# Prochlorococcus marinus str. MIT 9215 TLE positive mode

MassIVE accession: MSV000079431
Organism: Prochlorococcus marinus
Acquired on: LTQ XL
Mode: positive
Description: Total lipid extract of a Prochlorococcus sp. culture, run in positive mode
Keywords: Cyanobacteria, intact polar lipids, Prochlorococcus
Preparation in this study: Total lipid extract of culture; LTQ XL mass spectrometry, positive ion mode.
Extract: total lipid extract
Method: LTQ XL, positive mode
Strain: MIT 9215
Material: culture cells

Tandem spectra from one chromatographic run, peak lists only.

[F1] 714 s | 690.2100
281.2565 [3]
283.2023 [50]
285.1873 [100]
286.1965 [9]
465.3004 [7]
467.3725 [9]
492.5099 [6]
493.4675 [35]
509.2428 [10]
510.3860 [33]
511.2395 [70]
549.6204 [5]
654.3068 [3]
655.4512 [4]
657.2234 [3]
671.4000 [9]
672.4279 [12]
673.1953 [5]

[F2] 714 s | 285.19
81.0401 [41]
85.0124 [4]
87.0372 [5]
95.0009 [67]
97.0372 [42]
98.0736 [7]
100.9452 [4]
103.0657 [8]
109.0149 [100]
111.0079 [52]
116.8932 [4]
123.0019 [44]
127.1321 [4]
135.0471 [5]
137.0885 [29]
211.2032 [31]
229.0811 [99]
229.9595 [4]

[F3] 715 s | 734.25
285.2554 [34]
535.6288 [24]
536.4852 [33]
537.5332 [75]
553.0933 [16]
554.2116 [21]
555.3593 [18]
663.4356 [16]
680.4044 [6]
681.3342 [20]
697.4763 [5]
698.7280 [21]
699.5728 [100]
703.4263 [5]
714.5943 [9]
715.5228 [11]
716.1701 [20]
717.1502 [80]

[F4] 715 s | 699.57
285.2709 [51]
327.2701 [16]
381.4191 [4]
423.4022 [5]
429.3374 [14]
435.4495 [7]
453.3600 [18]
471.3243 [15]
519.5013 [26]
535.8412 [4]
537.4232 [100]
579.3441 [4]
627.4278 [5]
661.4404 [7]
662.9036 [12]
663.5750 [27]
680.5849 [8]
681.6097 [43]

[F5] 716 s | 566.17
282.7594 [5]
417.2540 [5]
505.3049 [15]
506.3307 [13]
507.2469 [9]
508.3788 [6]
509.2657 [5]
510.2460 [5]
511.2578 [5]
522.7635 [7]
530.4090 [5]
531.4638 [100]
533.2913 [6]
538.3286 [7]
546.6691 [6]
547.5065 [33]
548.4103 [16]
549.2896 [21]

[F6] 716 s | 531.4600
177.1578 [4]
179.1974 [45]
197.1871 [81]
215.2180 [100]
219.0365 [4]
229.1817 [18]
311.0832 [5]
335.3195 [10]
373.4077 [25]
379.2367 [12]
417.3036 [2]
470.2105 [4]
475.5245 [14]
489.2151 [36]
494.5186 [16]
504.3168 [9]
513.7116 [56]

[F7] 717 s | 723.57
469.3232 [100]
470.3495 [27]
494.5990 [6]
495.3367 [34]
496.3691 [9]
663.4169 [3]

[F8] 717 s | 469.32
185.0810 [48]
203.1063 [11]
204.1120 [3]
210.9357 [4]
241.0082 [46]
242.1700 [9]
243.1199 [100]
244.0965 [11]
258.9231 [5]
333.2302 [24]
413.3210 [21]
451.1745 [5]

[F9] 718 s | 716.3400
283.1499 [16]
284.2916 [6]
285.2726 [100]
309.2406 [43]
310.2734 [6]
311.2849 [11]
517.5323 [6]
518.4321 [31]
519.4832 [40]
535.2390 [12]
536.5192 [79]
537.4715 [33]
623.5101 [6]
680.4322 [8]
681.3934 [11]
683.2665 [6]
698.1526 [8]
699.0875 [8]

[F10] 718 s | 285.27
80.8987 [47]
83.0614 [23]
89.0237 [9]
92.9861 [4]
94.9987 [95]
97.0965 [38]
98.8668 [8]
100.9977 [11]
102.9791 [5]
108.9625 [49]
110.9531 [33]
116.9840 [8]
121.1050 [6]
123.0186 [41]
137.0600 [38]
209.0237 [11]
211.0538 [53]
229.2526 [100]

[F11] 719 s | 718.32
285.2341 [100]
286.1901 [16]
309.2229 [11]
310.2608 [6]
311.2871 [65]
467.3072 [4]
493.2407 [2]
519.5483 [5]
520.6662 [16]
521.5684 [26]
536.6100 [4]
537.3096 [7]
538.1087 [22]
539.0983 [78]
682.4877 [5]
683.4282 [4]
699.2382 [3]
700.3203 [6]

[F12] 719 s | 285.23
80.9064 [43]
83.0497 [6]
85.0079 [9]
95.0463 [61]
96.1100 [8]
97.0783 [23]
103.0226 [12]
109.0505 [64]
111.0571 [23]
117.0015 [8]
123.0148 [36]
137.1274 [27]
151.0776 [7]
193.0914 [14]
211.1416 [51]
212.0936 [11]
229.1344 [100]
230.2352 [11]

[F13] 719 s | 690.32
257.2666 [3]
283.1403 [59]
284.2922 [7]
285.2545 [100]
286.2773 [5]
311.2990 [2]
465.3749 [2]
467.3749 [3]
492.4751 [4]
493.4340 [35]
510.3843 [24]
511.2355 [80]
654.6913 [3]
655.5236 [4]
657.2070 [3]
671.4534 [4]
672.5987 [7]
673.3497 [2]

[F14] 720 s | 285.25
80.9693 [32]
82.9424 [6]
85.0641 [17]
88.9472 [6]
94.9247 [75]
97.0665 [36]
102.9969 [12]
109.0266 [61]
111.0764 [20]
116.9751 [8]
121.0294 [5]
123.0876 [45]
135.0871 [4]
137.1505 [34]
163.1560 [4]
192.8280 [10]
211.1112 [36]
229.1978 [100]

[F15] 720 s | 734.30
285.2463 [14]
535.4778 [24]
536.4051 [100]
537.4434 [32]
552.6215 [6]
553.4297 [15]
554.1873 [39]
555.1896 [10]
673.2281 [6]
680.3436 [7]
681.4722 [7]
698.4377 [20]
699.4299 [24]
703.3244 [5]
714.9577 [9]
715.5711 [11]
716.2061 [34]
717.2886 [23]

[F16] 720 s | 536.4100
155.0968 [37]
165.1811 [9]
205.2315 [16]
215.0649 [26]
216.1715 [27]
217.1781 [38]
233.1940 [100]
235.2955 [25]
251.2180 [100]
253.3102 [21]
269.1951 [23]
285.2357 [98]
286.2658 [87]
291.1508 [11]
307.3448 [12]
327.3723 [31]
478.2408 [11]
517.8491 [28]

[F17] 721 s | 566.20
281.2355 [2]
309.3591 [4]
371.2937 [4]
481.3673 [3]
505.3513 [6]
506.2862 [5]
507.3092 [7]
508.2645 [4]
509.3448 [3]
522.3326 [3]
531.4023 [100]
537.3094 [2]
538.3894 [3]
546.8370 [5]
547.6043 [18]
548.5397 [24]
549.2737 [14]
551.1944 [2]

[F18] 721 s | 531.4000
165.0059 [5]
177.0461 [8]
179.1430 [87]
179.9593 [6]
195.2153 [5]
197.1669 [100]
215.0802 [22]
229.2366 [13]
245.0384 [7]
261.1506 [9]
299.2068 [14]
348.9544 [8]
355.2979 [16]
389.2236 [16]
428.6517 [21]
505.3811 [13]
513.2290 [26]

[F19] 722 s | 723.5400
469.2986 [100]
470.3008 [27]
495.3525 [34]
496.4603 [8]
663.2747 [4]

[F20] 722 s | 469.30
185.0486 [78]
185.9503 [6]
203.1203 [3]
241.1002 [71]
243.0435 [100]
244.1858 [5]
258.9816 [9]
260.2206 [5]
307.3326 [6]
333.1459 [9]
366.3519 [13]
367.0279 [6]
408.3329 [6]
413.4095 [21]

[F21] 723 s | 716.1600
283.2556 [14]
285.2445 [100]
309.2476 [42]
311.2870 [7]
517.5091 [8]
518.5588 [10]
519.5358 [41]
535.0532 [6]
536.2916 [20]
537.2463 [54]
622.4915 [7]
623.3815 [6]
655.2006 [6]
681.4747 [8]
683.1921 [5]
696.8571 [9]
698.8506 [10]
699.4999 [6]

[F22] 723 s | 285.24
81.1133 [29]
83.0683 [4]
85.0626 [14]
89.0126 [3]
95.0206 [45]
96.0427 [7]
97.0464 [30]
108.9645 [75]
110.9297 [12]
120.0420 [12]
122.1139 [7]
123.0108 [69]
137.1159 [77]
149.1645 [9]
159.1656 [7]
211.0443 [51]
229.2349 [100]

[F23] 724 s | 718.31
283.3339 [2]
285.2039 [100]
286.2690 [11]
309.3099 [9]
310.2905 [6]
311.2778 [59]
467.3762 [5]
519.4631 [3]
520.5526 [11]
521.4907 [28]
536.8718 [4]
537.5154 [6]
538.4185 [31]
539.1815 [71]
682.3322 [3]
683.4791 [4]
699.8840 [3]
700.8533 [5]

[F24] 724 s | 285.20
79.0124 [4]
81.0184 [27]
82.9422 [11]
88.9577 [10]
92.9106 [6]
95.0152 [62]
96.0447 [7]
97.0258 [22]
102.9838 [11]
109.0434 [46]
111.0987 [28]
117.0896 [7]
123.0310 [58]
137.1052 [21]
151.1228 [8]
211.1042 [47]
212.0978 [6]
229.2324 [100]

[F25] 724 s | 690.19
283.1725 [61]
285.2395 [100]
286.3458 [9]
447.4247 [6]
465.2939 [7]
467.2355 [10]
492.5479 [8]
493.4299 [33]
509.0706 [7]
510.3980 [43]
511.2459 [80]
549.5239 [14]
629.3630 [7]
645.3405 [6]
657.2382 [9]
658.4406 [5]
671.3068 [18]
672.6082 [20]

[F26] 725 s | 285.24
80.9140 [20]
83.0563 [20]
95.1150 [94]
96.9869 [14]
103.1288 [30]
108.9337 [100]
111.0596 [37]
121.0612 [13]
122.0139 [18]
123.1314 [33]
135.1254 [25]
137.0652 [47]
140.8633 [14]
192.2343 [51]
210.2196 [23]
211.2119 [52]
228.2466 [19]
229.2649 [77]

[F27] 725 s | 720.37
285.2642 [59]
286.2250 [41]
311.2185 [39]
312.2995 [33]
467.3430 [11]
468.3518 [2]
469.3418 [35]
493.3286 [18]
495.3476 [5]
521.5078 [8]
522.4686 [29]
523.4570 [3]
538.5806 [5]
539.1966 [28]
540.1288 [100]
684.5517 [4]
701.1434 [4]
701.9190 [6]

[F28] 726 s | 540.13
211.1314 [8]
212.2236 [6]
220.2039 [3]
229.2007 [7]
238.2383 [11]
255.2229 [9]
285.2193 [66]
286.3016 [28]
311.3094 [72]
312.3503 [46]
428.3294 [2]
521.5034 [27]
522.5760 [100]

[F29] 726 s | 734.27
285.2295 [9]
311.2382 [4]
535.4360 [29]
536.4365 [100]
537.4630 [28]
552.9024 [9]
554.0707 [42]
555.0875 [7]
662.3663 [4]
673.5457 [4]
680.4174 [8]
697.2581 [4]
698.4264 [23]
699.3887 [8]
714.5842 [6]
715.6580 [25]
716.3750 [22]
717.2491 [7]

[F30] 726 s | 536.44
149.0530 [11]
155.0720 [41]
156.1540 [8]
174.9873 [15]
205.0871 [19]
215.0958 [21]
216.2231 [10]
217.1713 [20]
233.2192 [37]
234.2811 [39]
251.2218 [60]
252.3156 [58]
270.0676 [9]
285.2621 [100]
286.3254 [62]
307.2445 [7]
328.3878 [7]
518.5798 [21]
